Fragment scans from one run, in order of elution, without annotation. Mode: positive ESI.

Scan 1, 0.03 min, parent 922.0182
301.1313: 6,
302.2486: 4,
338.9473: 4,
643.9926: 7,
677.9371: 4,
789.9948: 7,
922.0139: 100

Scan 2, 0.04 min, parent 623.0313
287.9482: 5,
289.9422: 8,
331.9528: 15,
333.9473: 4,
351.9604: 9,
353.9541: 5,
393.9691: 23,
413.9766: 15,
415.9726: 15,
455.9884: 22,
457.9848: 7,
475.9937: 24,
477.9892: 39,
478.9861: 5,
540.0055: 100,
541.0076: 10,
558.0164: 34,
623.0320: 91

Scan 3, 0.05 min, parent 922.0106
276.9974: 4,
301.1366: 4,
302.1304: 4,
565.9387: 4,
644.0203: 5,
790.0096: 4,
922.0219: 100

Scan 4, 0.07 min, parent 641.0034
458.0047: 10,
507.2090: 7,
601.9418: 10,
602.0226: 100

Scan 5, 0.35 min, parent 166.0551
95.0551: 9,
96.0544: 4,
103.0586: 63,
104.0599: 11,
109.0694: 4,
113.0241: 3,
119.0468: 5,
120.0826: 100,
121.0514: 4,
121.0741: 6,
121.0895: 16

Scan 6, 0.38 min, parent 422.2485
130.0520: 9,
179.1192: 15,
195.1500: 48,
210.1154: 9,
225.1224: 25,
226.0721: 8,
228.1230: 8,
230.1413: 9,
238.0725: 10,
241.1545: 100,
242.1571: 13,
243.1678: 17,
260.1949: 8,
274.0934: 8,
338.2068: 69,
339.2098: 12,
368.2115: 13,
422.2492: 13

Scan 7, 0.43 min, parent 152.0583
100.0190: 13,
107.0389: 15,
110.0388: 100,
128.0457: 25,
135.0040: 25,
135.0311: 100,
136.0386: 16,
150.0904: 23,
152.0549: 71

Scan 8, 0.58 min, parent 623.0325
125.9950: 6,
289.9409: 7,
331.9525: 14,
351.9578: 9,
353.9537: 7,
393.9706: 27,
413.9770: 18,
415.9726: 15,
455.9886: 23,
457.9853: 9,
475.9913: 25,
477.9891: 43,
478.9885: 6,
540.0057: 100,
541.0063: 11,
558.0167: 35,
559.0214: 6,
623.0299: 96

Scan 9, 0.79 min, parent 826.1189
146.0621: 5,
188.0701: 44,
189.0744: 8,
205.0972: 11,
540.0135: 4,
622.0264: 100,
623.0405: 16,
624.0248: 4

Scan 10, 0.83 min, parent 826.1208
146.0605: 4,
188.0713: 62,
189.0764: 8,
205.1008: 9,
540.0092: 4,
622.0258: 100,
623.0340: 14

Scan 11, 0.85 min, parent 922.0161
258.1141: 4,
285.1078: 5,
306.0765: 6,
381.0305: 5,
438.1279: 4,
459.0308: 6,
558.2291: 4,
589.4435: 6,
677.9839: 7,
789.9874: 11,
922.0156: 100

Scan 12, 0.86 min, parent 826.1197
146.0640: 5,
188.0719: 56,
189.0732: 9,
205.0969: 13,
621.8934: 3,
622.0298: 100,
623.0311: 17,
624.0317: 3

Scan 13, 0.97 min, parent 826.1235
146.0624: 4,
188.0708: 48,
189.0728: 7,
205.0977: 13,
622.0287: 100,
623.0345: 15

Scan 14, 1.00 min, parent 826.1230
146.0614: 6,
188.0714: 55,
189.0753: 7,
205.0987: 12,
622.0295: 100,
623.0281: 12

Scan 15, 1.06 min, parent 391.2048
102.0591: 15,
132.0992: 12,
149.0304: 12,
159.0763: 10,
164.1106: 20,
195.0883: 10,
196.1022: 10,
197.1310: 11,
201.1217: 10,
212.1325: 20,
230.1407: 100,
231.1439: 18,
242.1031: 10,
263.1812: 9,
307.1671: 23,
308.1818: 9,
309.1800: 26,
355.1877: 18

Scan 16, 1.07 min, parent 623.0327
287.9462: 6,
289.9430: 7,
331.9530: 14,
351.9604: 11,
353.9545: 6,
393.9700: 25,
395.9689: 5,
413.9745: 16,
415.9726: 14,
455.9868: 22,
457.9777: 6,
475.9955: 25,
477.9894: 42,
478.9868: 5,
540.0052: 100,
541.0104: 13,
558.0173: 35,
623.0313: 92

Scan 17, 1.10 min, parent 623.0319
125.9958: 5,
289.9441: 9,
329.9535: 5,
331.9539: 14,
351.9625: 9,
353.9515: 5,
393.9706: 24,
395.9622: 6,
413.9772: 17,
415.9712: 15,
455.9885: 24,
457.9836: 7,
475.9937: 25,
477.9900: 38,
540.0060: 97,
541.0100: 12,
558.0175: 39,
623.0314: 100

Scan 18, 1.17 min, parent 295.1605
110.0749: 7,
120.0782: 10,
122.0410: 6,
127.0540: 6,
136.0773: 12,
137.0839: 9,
138.0598: 6,
157.0882: 6,
162.0664: 6,
164.0954: 100,
165.0052: 6,
165.0474: 10,
165.0999: 8,
166.0650: 9,
224.1099: 6,
228.0180: 6,
230.1327: 8,
257.1562: 6

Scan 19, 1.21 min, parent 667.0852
178.0606: 6,
187.0593: 5,
207.1143: 5,
221.1284: 5,
269.1271: 6,
315.1592: 6,
387.1255: 6,
393.9431: 6,
414.1181: 6,
418.0360: 9,
475.2080: 6,
477.9901: 9,
522.2672: 5,
540.0024: 10,
558.0269: 6,
567.0109: 7,
622.0337: 100,
623.0199: 17

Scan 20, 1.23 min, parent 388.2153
136.0732: 7,
149.0265: 7,
162.0836: 7,
164.1098: 19,
169.0817: 6,
181.0879: 7,
194.1242: 12,
197.1291: 6,
203.0943: 6,
212.1267: 25,
230.1007: 9,
230.1385: 100,
245.0922: 7,
248.1435: 10,
288.1266: 7,
307.1696: 26,
327.0817: 7,
355.1895: 9

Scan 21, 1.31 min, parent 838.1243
144.0838: 19,
145.0856: 6,
217.0968: 34,
218.1006: 10,
283.1383: 5,
343.9325: 5,
359.1497: 5,
477.8910: 5,
477.9995: 6,
498.2209: 4,
505.1570: 5,
622.0257: 100,
623.0163: 10,
807.8616: 7,
835.3295: 5

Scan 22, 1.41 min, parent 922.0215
298.1776: 77,
327.1377: 68,
364.2549: 60,
380.0058: 58,
454.8592: 64,
511.1757: 69,
531.2502: 93,
638.6011: 58,
725.1234: 58,
789.9652: 100

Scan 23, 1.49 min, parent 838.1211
144.0815: 41,
175.0285: 4,
186.0179: 4,
217.0987: 26,
218.0843: 6,
301.1281: 4,
414.1759: 4,
473.1593: 4,
540.0286: 7,
621.9133: 11,
622.0251: 100,
623.0283: 20

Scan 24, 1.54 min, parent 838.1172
144.0814: 20,
217.0966: 22,
621.9232: 9,
622.0291: 100,
622.9689: 7,
623.0148: 8,
623.0388: 8,
624.0497: 4,
644.0004: 4

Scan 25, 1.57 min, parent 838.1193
144.0341: 3,
144.0815: 26,
217.0663: 3,
217.0959: 29,
218.0887: 6,
218.1019: 7,
477.9859: 3,
540.0206: 6,
621.9072: 5,
622.0284: 100,
623.0272: 17,
624.0318: 4,
644.0246: 5

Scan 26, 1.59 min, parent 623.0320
287.9486: 6,
289.9394: 7,
290.9303: 5,
329.9600: 5,
331.9553: 12,
351.9608: 7,
353.9543: 6,
393.9709: 26,
413.9773: 17,
415.9711: 17,
455.9873: 21,
457.9823: 7,
475.9937: 25,
477.9898: 43,
540.0066: 100,
541.0101: 14,
558.0181: 35,
623.0323: 96

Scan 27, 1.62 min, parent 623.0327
287.9482: 5,
289.9423: 8,
331.9531: 14,
351.9607: 13,
353.9547: 5,
373.9654: 5,
393.9696: 24,
413.9770: 18,
415.9712: 17,
455.9888: 22,
457.9807: 7,
475.9934: 24,
477.9879: 39,
478.9859: 6,
540.0059: 100,
541.0110: 12,
558.0158: 29,
623.0320: 100

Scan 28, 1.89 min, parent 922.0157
140.9090: 3,
301.1415: 4,
499.1433: 4,
692.0364: 3,
922.0105: 100

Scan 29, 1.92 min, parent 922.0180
105.1184: 7,
303.1706: 6,
644.0192: 6,
677.9736: 5,
685.7785: 5,
772.4230: 5,
922.0158: 100

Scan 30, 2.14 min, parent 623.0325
289.9455: 8,
290.9272: 5,
329.9614: 6,
331.9534: 13,
351.9604: 10,
353.9545: 6,
393.9705: 27,
413.9751: 17,
415.9703: 13,
455.9868: 21,
457.9851: 5,
475.9928: 26,
477.9878: 46,
478.9859: 5,
540.0065: 100,
541.0087: 13,
558.0165: 41,
623.0312: 99

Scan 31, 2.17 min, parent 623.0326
289.9428: 7,
331.9537: 12,
333.9502: 5,
351.9589: 11,
393.9690: 24,
395.9644: 5,
413.9758: 15,
415.9702: 16,
455.9865: 19,
457.9809: 6,
475.9911: 25,
477.9893: 39,
478.9914: 5,
540.0050: 100,
541.0097: 13,
558.0183: 34,
559.0236: 5,
623.0318: 95

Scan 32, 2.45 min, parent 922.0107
144.0884: 6,
301.0337: 6,
301.0754: 20,
413.1307: 5,
420.0888: 5,
472.1444: 5,
565.9432: 6,
591.2527: 8,
597.1686: 6,
629.6166: 6,
696.2623: 6,
773.0181: 6,
790.0037: 5,
900.3658: 5,
920.4283: 7,
922.0032: 100

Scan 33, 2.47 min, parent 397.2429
110.0763: 4,
116.0759: 15,
157.1333: 5,
169.1025: 6,
181.1036: 3,
185.1342: 4,
207.0831: 3,
213.0859: 9,
213.1258: 100,
214.1285: 12,
284.1581: 3,
301.1021: 3,
366.0849: 3

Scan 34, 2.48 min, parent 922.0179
189.0952: 4,
301.0706: 76,
303.0677: 4,
308.0209: 4,
322.1700: 4,
368.0906: 4,
436.1937: 6,
437.1117: 5,
438.1898: 5,
606.7994: 4,
622.0644: 4,
652.2370: 4,
677.9809: 5,
747.3405: 4,
922.0210: 100

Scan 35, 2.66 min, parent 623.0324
287.9479: 6,
289.9427: 6,
329.9584: 5,
331.9532: 13,
351.9595: 8,
373.9645: 5,
393.9688: 23,
413.9757: 15,
415.9728: 14,
455.9884: 21,
457.9803: 6,
475.9933: 25,
477.9898: 42,
540.0068: 97,
541.0082: 13,
558.0175: 40,
559.0221: 5,
623.0327: 100

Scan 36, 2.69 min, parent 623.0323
269.9406: 6,
289.9446: 7,
291.9394: 6,
331.9545: 14,
351.9622: 9,
393.9689: 26,
395.9671: 7,
413.9771: 16,
415.9715: 14,
455.9876: 24,
457.9832: 7,
475.9920: 27,
477.9892: 44,
478.9820: 6,
540.0054: 100,
541.0077: 13,
558.0162: 35,
623.0319: 95

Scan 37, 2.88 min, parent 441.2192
116.0742: 19,
164.1083: 9,
171.0775: 12,
186.1241: 13,
187.1079: 13,
194.0859: 9,
200.1417: 10,
201.1240: 22,
213.1219: 100,
214.1205: 50,
215.1382: 23,
228.1391: 15,
229.1194: 17,
229.1548: 26,
230.1430: 35,
357.1808: 44,
387.1942: 10,
405.1973: 23

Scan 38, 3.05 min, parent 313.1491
103.0571: 21,
120.0851: 100,
121.0905: 11,
122.0884: 10,
130.0920: 8,
131.0814: 8,
143.0843: 8,
146.1014: 7,
166.0911: 13,
167.0158: 8,
175.1229: 9,
182.0623: 8,
185.0708: 11,
211.0928: 11,
222.0774: 8,
247.0874: 13,
266.1459: 8,
283.1160: 24

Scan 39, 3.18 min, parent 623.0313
269.9341: 6,
274.9322: 5,
289.9427: 7,
331.9510: 12,
351.9599: 11,
353.9580: 5,
393.9695: 24,
413.9745: 16,
415.9729: 16,
455.9862: 21,
457.9805: 8,
475.9942: 25,
477.9887: 41,
478.9798: 5,
540.0054: 100,
541.0081: 13,
558.0146: 36,
623.0325: 89

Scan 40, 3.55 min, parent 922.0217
104.1145: 81,
137.0800: 80,
198.1159: 84,
252.0892: 98,
255.1375: 84,
301.1479: 76,
309.1112: 79,
348.1773: 100,
378.1779: 96,
402.1683: 84,
434.2244: 75,
439.2072: 81,
538.1774: 76,
620.2886: 91,
633.3563: 75,
641.2119: 78,
668.2744: 81,
699.1800: 88

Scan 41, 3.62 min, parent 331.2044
98.0927: 6,
120.0837: 15,
129.0764: 6,
130.0396: 6,
136.0785: 6,
137.0482: 7,
138.0657: 7,
144.0820: 12,
156.0863: 9,
175.1262: 6,
185.1427: 7,
242.1404: 6,
258.0972: 7,
267.2081: 6,
270.1450: 12,
284.1195: 7,
287.1675: 27,
331.2064: 100

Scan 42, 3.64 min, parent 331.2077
109.0938: 7,
120.0860: 7,
131.0905: 6,
146.1001: 6,
148.1174: 7,
156.0864: 6,
158.1037: 6,
169.0640: 7,
172.0822: 6,
174.0648: 7,
186.1261: 6,
187.1229: 8,
203.1487: 6,
220.1043: 9,
270.1562: 6,
285.0816: 6,
287.1731: 20,
331.2053: 100

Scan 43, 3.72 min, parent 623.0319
287.9503: 6,
289.9436: 7,
290.9263: 6,
331.9531: 11,
351.9562: 8,
353.9521: 5,
393.9682: 22,
413.9760: 17,
415.9714: 12,
455.9868: 18,
457.9824: 7,
475.9933: 23,
477.9878: 40,
478.9875: 5,
540.0059: 100,
541.0117: 12,
558.0187: 35,
623.0311: 96

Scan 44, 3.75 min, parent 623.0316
269.9362: 6,
289.9415: 8,
290.9255: 7,
291.9373: 6,
331.9533: 15,
351.9570: 10,
393.9698: 24,
413.9764: 15,
415.9710: 14,
455.9855: 23,
457.9834: 8,
475.9905: 22,
477.9890: 39,
478.9825: 5,
540.0065: 100,
541.0118: 14,
558.0159: 35,
623.0333: 94

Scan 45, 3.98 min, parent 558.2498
100.0007: 6,
110.0735: 14,
130.0775: 6,
175.1104: 7,
184.0709: 9,
189.0387: 7,
202.0686: 6,
213.1336: 7,
249.1238: 6,
255.2289: 6,
266.1154: 6,
285.2124: 6,
313.1890: 7,
367.1152: 6,
475.3395: 6,
555.3181: 7,
556.2345: 15,
558.2465: 100

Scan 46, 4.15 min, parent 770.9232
227.1403: 6,
253.1600: 8,
317.2239: 11,
335.2350: 72,
336.2372: 18,
352.1558: 5,
353.2496: 8,
378.1726: 10,
460.2498: 100,
461.2538: 30,
462.2549: 10,
478.2610: 79,
479.2638: 23,
480.2654: 7,
496.2704: 42,
497.2737: 12,
514.2831: 28,
515.2827: 11

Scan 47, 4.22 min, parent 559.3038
98.0647: 23,
159.1089: 24,
170.0494: 27,
184.0755: 31,
209.1361: 35,
213.1661: 32,
241.2056: 36,
253.1967: 28,
255.2051: 34,
263.1759: 25,
319.2170: 35,
335.2316: 28,
337.2473: 100,
338.2715: 24,
380.2781: 24,
460.2249: 24,
505.2774: 44,
506.2740: 27

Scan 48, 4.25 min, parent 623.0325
289.9426: 7,
331.9537: 10,
351.9602: 8,
353.9547: 4,
393.9698: 20,
395.9654: 5,
413.9757: 13,
415.9725: 15,
455.9870: 18,
457.9813: 6,
475.9933: 22,
477.9883: 37,
478.9822: 5,
540.0064: 94,
541.0090: 11,
558.0176: 33,
559.0199: 4,
623.0314: 100

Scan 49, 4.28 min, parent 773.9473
319.2400: 3,
337.2518: 17,
338.2559: 5,
462.2648: 100,
463.2686: 32,
464.2647: 9,
480.2749: 44,
481.2791: 12,
482.2771: 4,
498.2870: 26,
499.2916: 8,
516.2956: 10

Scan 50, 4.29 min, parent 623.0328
289.9430: 6,
290.9255: 5,
291.9390: 4,
331.9526: 12,
351.9593: 8,
373.9616: 5,
393.9690: 23,
413.9756: 13,
415.9730: 14,
455.9881: 19,
457.9829: 5,
475.9919: 23,
477.9881: 40,
478.9841: 5,
540.0052: 100,
541.0103: 12,
558.0165: 34,
623.0309: 99

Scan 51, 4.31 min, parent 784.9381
337.2488: 19,
413.2665: 6,
462.2662: 94,
463.2722: 30,
464.2604: 7,
480.2725: 36,
481.2799: 10,
482.2798: 6,
498.2855: 32,
499.2841: 8,
502.2596: 13,
516.2965: 10,
517.2903: 7,
520.2670: 23,
521.2657: 8,
538.2819: 100,
539.2832: 30,
540.2852: 11

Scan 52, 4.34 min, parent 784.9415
196.0252: 8,
337.2555: 11,
462.2656: 67,
463.2659: 22,
480.2785: 51,
481.2809: 23,
498.2204: 7,
498.2875: 43,
499.2951: 14,
500.2903: 9,
502.2559: 9,
516.2989: 22,
520.2708: 25,
521.2635: 9,
538.1836: 9,
538.2814: 100,
539.2874: 36,
540.2856: 10

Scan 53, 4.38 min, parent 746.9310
126.0247: 4,
208.0643: 36,
209.0675: 4,
337.2513: 40,
338.2552: 10,
462.2651: 100,
463.2687: 30,
464.2677: 9,
480.2766: 12,
481.2798: 4,
498.2870: 10,
499.2899: 3

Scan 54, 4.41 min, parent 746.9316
126.0240: 4,
208.0645: 40,
209.0681: 4,
337.2509: 41,
338.2542: 11,
462.2653: 100,
463.2693: 30,
464.2673: 8,
480.2768: 11,
481.2785: 4,
498.2861: 9

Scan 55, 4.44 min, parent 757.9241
208.0653: 35,
319.2396: 4,
337.2476: 39,
338.2561: 12,
462.2659: 100,
463.2652: 29,
464.2653: 8,
465.2766: 3,
480.2773: 15,
481.2841: 6,
484.1995: 4,
484.2491: 10,
498.2864: 13,
499.2914: 4,
502.2611: 15,
503.2620: 6,
520.2706: 31,
521.2756: 9

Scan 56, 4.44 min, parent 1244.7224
244.2308: 5,
337.2504: 17,
462.2655: 99,
463.2716: 25,
464.2726: 10,
480.2758: 53,
481.2787: 20,
482.2691: 7,
498.2898: 100,
499.2921: 38,
500.2876: 10,
977.5541: 7,
995.5856: 49,
996.4770: 5,
996.5641: 24,
997.5285: 8,
997.5741: 14,
998.5811: 6

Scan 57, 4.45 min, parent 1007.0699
208.0649: 15,
337.2530: 17,
462.2639: 100,
463.2698: 25,
464.2685: 15,
480.2763: 41,
481.2812: 12,
498.2862: 47,
499.2950: 17,
500.2921: 5,
502.1984: 6,
502.2505: 11,
503.2644: 5,
516.2993: 9,
520.2694: 37,
521.2733: 15,
995.5825: 11,
996.5939: 6

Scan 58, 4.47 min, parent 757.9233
208.0671: 39,
209.0633: 6,
337.2513: 43,
338.2547: 14,
405.2212: 7,
462.1852: 8,
462.2626: 100,
463.2708: 23,
464.2674: 13,
480.2810: 18,
481.2819: 9,
484.2551: 8,
498.2957: 10,
499.2955: 9,
502.2551: 14,
520.2736: 21,
521.2681: 10,
522.2656: 5

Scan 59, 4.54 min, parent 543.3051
149.1323: 21,
161.1367: 37,
169.0282: 47,
184.0717: 24,
189.1654: 20,
201.1629: 65,
215.1779: 26,
227.1795: 24,
297.2520: 24,
321.2556: 48,
322.2614: 27,
339.2679: 100,
340.2671: 43,
382.2990: 25,
490.2639: 34,
492.2525: 23,
507.2780: 46,
508.2922: 38

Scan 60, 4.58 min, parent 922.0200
129.1048: 6,
202.0588: 6,
363.1245: 8,
401.2430: 6,
423.2222: 11,
462.2591: 6,
484.2364: 6,
502.2405: 9,
535.1890: 6,
538.2553: 7,
542.2520: 14,
543.3720: 9,
554.2275: 6,
568.2536: 7,
574.2426: 7,
574.2805: 11,
791.4125: 6,
922.0080: 100

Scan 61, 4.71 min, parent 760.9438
184.0764: 6,
201.1605: 4,
240.2344: 5,
339.2643: 6,
462.2585: 6,
464.2801: 100,
465.2239: 5,
465.2858: 32,
466.2814: 13,
482.2950: 14,
483.2842: 5,
486.2605: 28,
487.2615: 13,
504.2771: 26,
505.2592: 8,
522.2859: 59,
523.2853: 27,
524.2861: 9

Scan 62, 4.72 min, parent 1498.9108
464.2820: 100,
465.2803: 21,
466.2799: 7,
482.2926: 76,
483.3004: 28,
484.2866: 6,
500.3055: 47,
501.3089: 17,
502.3122: 4,
522.2832: 7,
981.5808: 4,
982.5984: 4,
997.5894: 14,
998.6100: 7,
999.6002: 42,
1000.6116: 30,
1001.6166: 17,
1002.6115: 4

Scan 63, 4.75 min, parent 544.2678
110.0751: 3,
143.0876: 4,
159.1111: 3,
170.0514: 4,
184.0769: 9,
199.1480: 4,
201.1550: 3,
288.1204: 3,
444.3000: 3,
461.2983: 4,
461.3280: 3,
462.3197: 3,
468.3791: 8,
508.3115: 3,
526.2282: 5,
526.2673: 3,
542.2392: 14,
544.2652: 100

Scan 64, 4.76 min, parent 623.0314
287.9473: 7,
289.9428: 8,
291.9390: 5,
331.9521: 12,
351.9572: 11,
353.9528: 6,
373.9593: 5,
393.9689: 24,
413.9757: 16,
415.9709: 14,
455.9874: 21,
457.9862: 8,
475.9941: 24,
477.9900: 41,
540.0054: 100,
541.0049: 11,
558.0181: 35,
623.0318: 92

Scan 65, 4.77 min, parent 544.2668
133.1056: 5,
135.1207: 5,
138.0229: 11,
170.0498: 100,
171.0490: 5,
175.1537: 6,
201.1665: 14,
215.1830: 8,
252.0991: 6,
321.2552: 15,
339.2609: 16,
397.3110: 6,
461.3219: 6,
462.3250: 9,
508.2969: 21,
509.3171: 8,
542.2572: 16,
544.2708: 72

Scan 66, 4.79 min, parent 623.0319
289.9426: 6,
290.9253: 4,
331.9521: 11,
333.9498: 5,
351.9614: 8,
353.9580: 5,
393.9702: 21,
395.9633: 5,
413.9753: 14,
415.9708: 14,
455.9871: 19,
457.9812: 5,
475.9932: 21,
477.9896: 36,
540.0060: 97,
541.0101: 12,
558.0166: 34,
623.0321: 100

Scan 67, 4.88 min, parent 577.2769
133.0732: 4,
142.9398: 21,
150.0960: 3,
175.0871: 3,
184.0732: 13,
186.1145: 3,
196.0654: 3,
236.1413: 4,
355.1882: 8,
356.1786: 6,
457.3148: 5,
459.2734: 4,
475.3421: 6,
538.2415: 11,
548.1940: 3,
575.1954: 3,
575.2477: 5,
577.2753: 100

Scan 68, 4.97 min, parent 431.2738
123.1477: 6,
133.1071: 8,
147.1167: 8,
181.1053: 6,
184.0709: 8,
199.1519: 12,
209.0756: 7,
253.1640: 8,
253.2053: 13,
254.1814: 7,
254.2086: 23,
261.1446: 7,
271.1678: 12,
271.2005: 8,
307.2284: 7,
366.2668: 7,
429.2304: 19,
431.2721: 100

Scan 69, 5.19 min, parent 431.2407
119.0932: 4,
120.0872: 3,
121.1044: 4,
137.0482: 100,
138.0525: 7,
147.1114: 5,
157.0987: 3,
184.0655: 5,
184.0784: 6,
203.1029: 4,
305.1212: 3,
328.1592: 14,
329.1452: 3,
395.1695: 3,
415.2579: 5,
429.2336: 4,
429.2793: 4,
431.2348: 24

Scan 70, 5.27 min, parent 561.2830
107.0892: 1,
130.0505: 1,
142.9403: 24,
144.9353: 2,
184.0459: 2,
184.0766: 6,
185.0788: 2,
185.1369: 1,
203.1813: 2,
229.1809: 2,
283.2324: 2,
365.2924: 2,
391.1986: 1,
523.2510: 2,
541.2415: 2,
559.2549: 5,
559.3537: 1,
561.2805: 100

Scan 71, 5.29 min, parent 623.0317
287.9475: 5,
289.9449: 7,
290.9276: 5,
331.9534: 12,
351.9575: 9,
353.9549: 5,
393.9695: 22,
413.9745: 15,
415.9718: 14,
455.9866: 22,
457.9827: 7,
475.9916: 24,
477.9879: 39,
478.9865: 5,
540.0053: 100,
541.0079: 13,
558.0157: 37,
623.0318: 98

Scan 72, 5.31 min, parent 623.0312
287.9474: 6,
289.9424: 8,
290.9265: 4,
309.9529: 5,
331.9522: 11,
351.9594: 9,
353.9554: 4,
393.9710: 21,
413.9745: 14,
415.9708: 14,
455.9877: 20,
457.9826: 7,
475.9930: 20,
477.9886: 37,
540.0061: 100,
541.0118: 13,
558.0164: 32,
623.0305: 85

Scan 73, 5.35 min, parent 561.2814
110.0648: 1,
130.0652: 1,
142.9414: 29,
143.0647: 1,
144.9408: 1,
147.9863: 1,
160.9545: 2,
161.0961: 1,
184.0723: 8,
197.1440: 1,
247.0939: 1,
255.2133: 1,
260.1673: 1,
484.2827: 1,
528.3134: 1,
558.2772: 1,
559.2711: 4,
561.2838: 100

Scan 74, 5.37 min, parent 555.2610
104.1097: 4,
122.0733: 6,
140.0752: 5,
184.0690: 17,
197.1114: 4,
395.2962: 4,
439.3034: 4,
441.3411: 4,
457.2623: 5,
457.2956: 10,
465.3457: 4,
475.3437: 5,
519.2467: 14,
520.2419: 8,
537.2606: 24,
538.2243: 6,
539.2529: 4,
555.2677: 100

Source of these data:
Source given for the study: animalia
MS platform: maXis
Preparation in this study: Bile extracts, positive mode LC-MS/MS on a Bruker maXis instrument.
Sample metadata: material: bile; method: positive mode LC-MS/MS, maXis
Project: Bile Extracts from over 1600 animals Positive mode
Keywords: Bile Acids, Animals, Bile Salts
Accession: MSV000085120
